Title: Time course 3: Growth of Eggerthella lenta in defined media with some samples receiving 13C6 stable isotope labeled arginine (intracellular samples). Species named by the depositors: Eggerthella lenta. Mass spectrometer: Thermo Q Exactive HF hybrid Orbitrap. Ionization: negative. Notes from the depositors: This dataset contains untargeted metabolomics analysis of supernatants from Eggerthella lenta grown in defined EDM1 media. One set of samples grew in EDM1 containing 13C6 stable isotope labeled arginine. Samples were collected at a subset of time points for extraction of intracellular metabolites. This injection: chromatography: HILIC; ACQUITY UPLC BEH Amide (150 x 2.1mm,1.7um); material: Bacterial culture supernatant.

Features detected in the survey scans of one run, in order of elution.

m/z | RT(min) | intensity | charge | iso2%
229.8743 | 8.59 | 2.4e4 | - | -
341.9999 | 8.59 | 2.3e4 | - | -
221.8425 | 8.59 | 2.0e4 | - | -
231.8649 | 8.59 | 1.3e4 | - | -
279.8569 | 8.59 | 1.1e4 | - | -
63.9926 | 8.59 | 1.0e4 | - | -
211.8856 | 8.59 | 1.0e4 | - | -
231.9183 | 8.59 | 1.0e4 | - | -
428.9728 | 8.59 | 1.0e4 | - | -
234.8509 | 8.59 | 9.9e3 | - | -
489.9261 | 8.59 | 9.8e3 | - | -
215.0744 | 8.59 | 9.6e3 | - | -
200.8512 | 8.59 | 8.5e3 | - | -
242.1764 | 8.59 | 7.3e3 | - | -
215.8768 | 8.61 | 6.9e4 | - | -
216.8808 | 8.61 | 2.6e4 | - | -
196.8772 | 8.61 | 1.7e4 | - | -
368.8580 | 8.61 | 1.3e4 | - | -
135.9025 | 8.61 | 1.2e4 | - | -
173.8838 | 8.61 | 9.9e3 | - | -
236.8706 | 8.61 | 8.4e3 | - | -
259.8164 | 8.62 | 2.3e4 | - | -
115.9161 | 8.62 | 1.9e4 | - | -
390.8709 | 8.62 | 1.9e4 | - | -
172.0228 | 8.62 | 1.8e4 | - | -
175.8875 | 8.62 | 9.8e3 | - | -
182.8714 | 8.63 | 1.1e4 | - | -
128.0087 | 8.63 | 1.1e4 | - | -
184.8684 | 8.63 | 9.7e3 | - | -
91.0003 | 8.64 | 1.8e4 | - | -
130.9922 | 8.64 | 1.1e4 | - | -
238.9131 | 8.64 | 9.9e3 | - | -
241.8992 | 8.64 | 9.7e3 | - | -
435.8942 | 8.64 | 7.4e3 | - | -
410.8235 | 8.65 | 9.2e3 | - | -
183.0823 | 8.65 | 7.4e3 | - | -
172.0074 | 8.65 | 7.1e3 | - | -
195.8553 | 8.68 | 1.6e4 | - | -
173.9693 | 8.68 | 8.3e3 | - | -
138.8601 | 8.68 | 7.9e3 | - | -
185.0932 | 8.68 | 7.6e3 | - | -
115.9288 | 8.68 | 7.5e3 | - | -
151.0401 | 8.68 | 7.2e3 | - | -
162.9138 | 8.68 | 7.0e3 | - | -
170.8333 | 8.69 | 4.1e4 | - | -
115.8985 | 8.69 | 4.0e4 | - | -
129.0194 | 8.69 | 3.1e4 | - | -
140.9861 | 8.69 | 3.1e4 | - | -
121.9440 | 8.69 | 3.1e4 | - | -
146.9998 | 8.69 | 2.7e4 | - | -
116.9061 | 8.69 | 2.3e4 | - | -
343.8938 | 8.69 | 2.0e4 | - | -
100.9157 | 8.69 | 1.7e4 | - | -
136.0404 | 8.69 | 9.2e3 | - | -
318.8740 | 8.69 | 8.5e3 | - | -
160.8420 | 8.71 | 3.2e4 | - | -
116.9524 | 8.71 | 2.3e4 | - | -
212.1335 | 8.71 | 1.5e4 | - | -
116.9338 | 8.71 | 1.1e4 | - | -
125.0356 | 8.71 | 8.6e3 | - | -
91.0201 | 8.72 | 4.7e4 | - | -
115.9236 | 8.72 | 3.9e4 | - | -
119.0244 | 8.72 | 9.2e3 | - | -
411.8814 | 8.73 | 1.8e4 | - | -
144.9302 | 8.73 | 1.3e4 | - | -
161.9030 | 8.73 | 8.1e3 | - | -
134.8917 | 8.73 | 7.6e3 | - | -
248.8874 | 8.74 | 1.4e4 | - | -
91.0003 | 8.75 | 2.0e4 | - | -
117.0434 | 8.75 | 1.3e4 | - | -
186.1137 | 8.75 | 8.0e3 | - | -
146.9345 | 8.77 | 2.3e4 | - | -
144.8926 | 8.77 | 1.9e4 | - | -
135.0107 | 8.77 | 1.7e4 | - | -
61.9873 | 8.77 | 1.5e4 | - | -
265.9508 | 8.77 | 1.4e4 | - | -
174.0884 | 8.77 | 1.2e4 | - | -
144.9167 | 8.77 | 9.9e3 | - | -
82.9720 | 8.77 | 8.1e3 | - | -
406.8470 | 8.77 | 7.5e3 | - | -
158.0459 | 8.78 | 8.9e3 | - | -
61.9796 | 8.79 | 2.3e4 | - | -
116.9960 | 8.79 | 1.5e4 | - | -
92.9287 | 8.79 | 8.9e3 | - | -
115.8972 | 8.81 | 4.0e4 | - | -
146.9232 | 8.81 | 3.0e4 | - | -
115.9168 | 8.81 | 2.4e4 | - | -
115.9158 | 8.81 | 1.8e4 | - | -
212.0202 | 8.81 | 1.5e4 | - | -
179.0562 | 8.81 | 1.3e4 | - | -
174.8287 | 8.81 | 1.1e4 | - | -
117.9316 | 8.81 | 7.4e3 | - | -
256.9206 | 8.81 | 7.4e3 | - | -
187.9351 | 8.81 | 7.4e3 | - | -
166.8946 | 8.81 | 7.0e3 | - | -
197.8523 | 8.82 | 2.2e4 | - | -
101.9809 | 8.82 | 1.5e4 | - | -
325.8444 | 8.82 | 8.5e3 | - | -
284.8411 | 8.82 | 8.3e3 | - | -
236.8875 | 8.82 | 8.0e3 | - | -
